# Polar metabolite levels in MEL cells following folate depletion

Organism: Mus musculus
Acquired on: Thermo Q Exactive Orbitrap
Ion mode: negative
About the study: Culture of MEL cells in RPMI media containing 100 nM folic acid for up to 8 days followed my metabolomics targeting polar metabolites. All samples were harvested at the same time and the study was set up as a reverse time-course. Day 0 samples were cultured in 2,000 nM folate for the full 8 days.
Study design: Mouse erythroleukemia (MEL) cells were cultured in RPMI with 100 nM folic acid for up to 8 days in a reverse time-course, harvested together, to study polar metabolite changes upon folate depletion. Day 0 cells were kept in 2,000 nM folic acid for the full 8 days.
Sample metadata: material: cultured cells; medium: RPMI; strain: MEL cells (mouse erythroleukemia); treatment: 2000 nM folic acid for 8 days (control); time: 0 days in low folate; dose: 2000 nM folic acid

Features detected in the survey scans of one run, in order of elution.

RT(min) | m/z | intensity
8.13 | 290.946 | 3.3e4
8.13 | 86.025 | 3.2e4
8.13 | 296.027 | 3.1e4
8.13 | 293.035 | 3.1e4
8.17 | 580.261 | 7.4e4
8.17 | 258.922 | 6.4e4
8.17 | 322.051 | 5.7e4
8.17 | 134.047 | 5.6e4
8.17 | 293.014 | 4.2e4
8.17 | 192.973 | 4.1e4
8.17 | 239.129 | 3.6e4
8.17 | 487.022 | 3.3e4
8.17 | 261.133 | 2.9e4
8.21 | 337.042 | 9.2e4
8.21 | 172.971 | 9.0e4
8.21 | 161.046 | 8.8e4
8.21 | 215.013 | 8.2e4
8.21 | 159.067 | 5.5e4
8.21 | 163.062 | 5.3e4
8.21 | 196.075 | 4.9e4
8.21 | 256.020 | 4.9e4
8.21 | 127.015 | 4.8e4
8.21 | 173.046 | 4.5e4
8.21 | 277.182 | 3.5e4
8.21 | 124.041 | 3.5e4
8.21 | 371.976 | 3.4e4
8.21 | 211.098 | 3.4e4
8.21 | 242.177 | 3.2e4
8.24 | 111.020 | 4.3e5
8.24 | 173.082 | 1.3e5
8.24 | 171.078 | 1.3e5
8.24 | 212.018 | 9.5e4
8.24 | 128.983 | 9.0e4
8.24 | 309.173 | 6.4e4
8.24 | 175.062 | 5.3e4
8.24 | 185.119 | 4.8e4
8.24 | 242.115 | 4.2e4
8.24 | 113.036 | 4.2e4
8.24 | 250.987 | 4.1e4
8.24 | 126.020 | 3.7e4
8.24 | 389.987 | 3.6e4
8.28 | 321.047 | 3.6e5
8.28 | 304.116 | 3.2e5
8.28 | 164.039 | 1.9e5
8.28 | 286.105 | 1.6e5
8.28 | 144.007 | 1.1e5
8.28 | 80.965 | 9.9e4
8.28 | 166.023 | 6.6e4
8.28 | 503.197 | 5.4e4
8.28 | 188.940 | 5.2e4
8.28 | 419.070 | 4.3e4
8.28 | 184.962 | 4.0e4
8.28 | 152.036 | 3.6e4
8.28 | 237.009 | 3.6e4
8.28 | 267.234 | 3.4e4
8.28 | 274.020 | 3.4e4
8.28 | 204.914 | 2.9e4
8.28 | 213.016 | 2.9e4
8.32 | 401.059 | 5.5e5
8.32 | 172.958 | 4.3e5
8.32 | 243.028 | 2.7e5
8.32 | 210.034 | 1.4e5
8.32 | 207.035 | 1.0e5
8.32 | 129.025 | 9.6e4
8.32 | 160.950 | 9.2e4
8.32 | 143.035 | 6.7e4
8.32 | 170.053 | 6.1e4
8.32 | 343.030 | 4.7e4
8.32 | 166.997 | 4.5e4
8.32 | 309.047 | 4.3e4
8.32 | 140.966 | 4.3e4
8.32 | 363.022 | 4.1e4
8.32 | 205.037 | 3.8e4
8.32 | 325.019 | 3.7e4
8.32 | 129.059 | 3.0e4
8.36 | 96.978 | 3.1e5
8.36 | 133.015 | 2.6e5
8.36 | 378.099 | 1.8e5
8.36 | 188.546 | 1.0e5
8.36 | 380.049 | 8.9e4
8.36 | 243.063 | 5.3e4
8.36 | 373.023 | 4.5e4
8.36 | 244.999 | 4.1e4
8.36 | 142.015 | 4.0e4
8.36 | 132.031 | 3.6e4
8.36 | 184.062 | 3.1e4
8.40 | 125.901 | 2.2e5
8.40 | 202.073 | 1.7e5
8.40 | 216.033 | 6.5e4
8.40 | 168.051 | 3.6e4
8.40 | 265.058 | 3.6e4
8.44 | 267.026 | 4.2e5
8.44 | 437.072 | 4.0e5
8.44 | 409.045 | 3.2e5
8.44 | 172.002 | 2.3e5
8.44 | 379.017 | 1.5e5
8.44 | 181.072 | 1.5e5
8.44 | 342.078 | 1.3e5
8.44 | 94.993 | 1.2e5
8.44 | 406.045 | 1.1e5
8.44 | 205.000 | 1.1e5
8.44 | 257.042 | 9.2e4
8.44 | 91.022 | 8.6e4
8.44 | 408.048 | 8.6e4
8.44 | 245.115 | 8.2e4
8.44 | 513.077 | 6.1e4
8.44 | 131.018 | 5.1e4
8.44 | 74.994 | 4.8e4
8.44 | 146.025 | 4.5e4
8.47 | 572.083 | 5.9e5
8.47 | 305.046 | 3.0e5
8.47 | 435.056 | 2.2e5
8.47 | 285.537 | 2.1e5
8.47 | 403.030 | 1.5e5
8.47 | 195.051 | 1.5e5
8.47 | 227.016 | 1.4e5
8.47 | 349.018 | 1.3e5
8.47 | 178.816 | 1.1e5
8.47 | 271.040 | 1.0e5
8.47 | 158.083 | 5.9e4
8.47 | 168.082 | 5.8e4
8.51 | 365.054 | 4.1e5
8.51 | 303.003 | 2.6e5
8.51 | 363.039 | 1.6e5
8.51 | 74.962 | 1.5e5
8.51 | 128.983 | 1.2e5
8.51 | 127.004 | 8.2e4
8.51 | 138.861 | 8.0e4
8.51 | 305.000 | 7.3e4
8.55 | 355.053 | 5.8e5
8.55 | 195.811 | 5.3e5
8.55 | 307.049 | 4.8e5
8.55 | 309.047 | 4.3e5
8.55 | 353.055 | 4.2e5
8.55 | 108.938 | 2.6e5
8.55 | 199.806 | 2.5e5
8.55 | 350.055 | 1.8e5
8.55 | 136.892 | 1.8e5
8.55 | 306.052 | 1.6e5
8.55 | 224.981 | 1.4e5
8.55 | 227.114 | 1.3e5
8.59 | 166.976 | 4.6e5
8.59 | 169.834 | 3.6e5
8.59 | 252.056 | 3.5e5
8.59 | 334.060 | 3.4e5
8.59 | 116.983 | 3.1e5
8.59 | 352.071 | 2.9e5
8.59 | 167.837 | 2.8e5
8.59 | 317.033 | 2.1e5
8.59 | 171.832 | 1.6e5
8.59 | 161.027 | 9.9e4
8.59 | 333.064 | 9.7e4
8.59 | 135.083 | 8.3e4
8.63 | 71.014 | 5.7e5
8.63 | 330.920 | 4.8e5
8.63 | 170.834 | 3.9e5
8.63 | 226.982 | 3.9e5
8.63 | 269.015 | 3.9e5
8.63 | 152.873 | 3.2e5
8.63 | 332.917 | 3.1e5
8.63 | 127.999 | 2.9e5
8.63 | 128.901 | 2.5e5
8.63 | 152.884 | 2.3e5
8.63 | 227.091 | 2.1e5
8.63 | 348.089 | 2.1e5
8.63 | 154.870 | 1.9e5
8.63 | 168.837 | 1.6e5
8.63 | 245.126 | 1.6e5
8.63 | 217.017 | 1.4e5
8.63 | 320.093 | 1.4e5
8.63 | 225.995 | 1.3e5
8.63 | 204.016 | 1.2e5
8.63 | 182.029 | 1.2e5
8.63 | 88.988 | 1.1e5
8.63 | 202.829 | 9.8e4
8.63 | 230.004 | 7.2e4
8.67 | 246.058 | 5.1e5
8.67 | 130.890 | 5.1e5
8.67 | 198.955 | 3.9e5
8.67 | 313.005 | 2.0e5
8.67 | 358.127 | 1.8e5
8.67 | 293.998 | 1.8e5
8.67 | 172.831 | 1.6e5
8.67 | 169.099 | 1.5e5
8.67 | 312.910 | 1.5e5
8.67 | 150.887 | 1.4e5
8.67 | 254.939 | 1.3e5
8.67 | 195.051 | 9.0e4
8.67 | 294.010 | 8.9e4
8.70 | 128.893 | 5.7e5
8.70 | 252.942 | 4.2e5
8.70 | 132.887 | 2.0e5
8.70 | 120.013 | 1.3e5
8.70 | 161.057 | 8.2e4
8.74 | 326.066 | 5.3e5
8.74 | 290.089 | 4.1e5
8.74 | 319.008 | 3.4e5
8.74 | 108.902 | 2.8e5
8.74 | 96.922 | 2.5e5
8.78 | 180.991 | 5.6e5
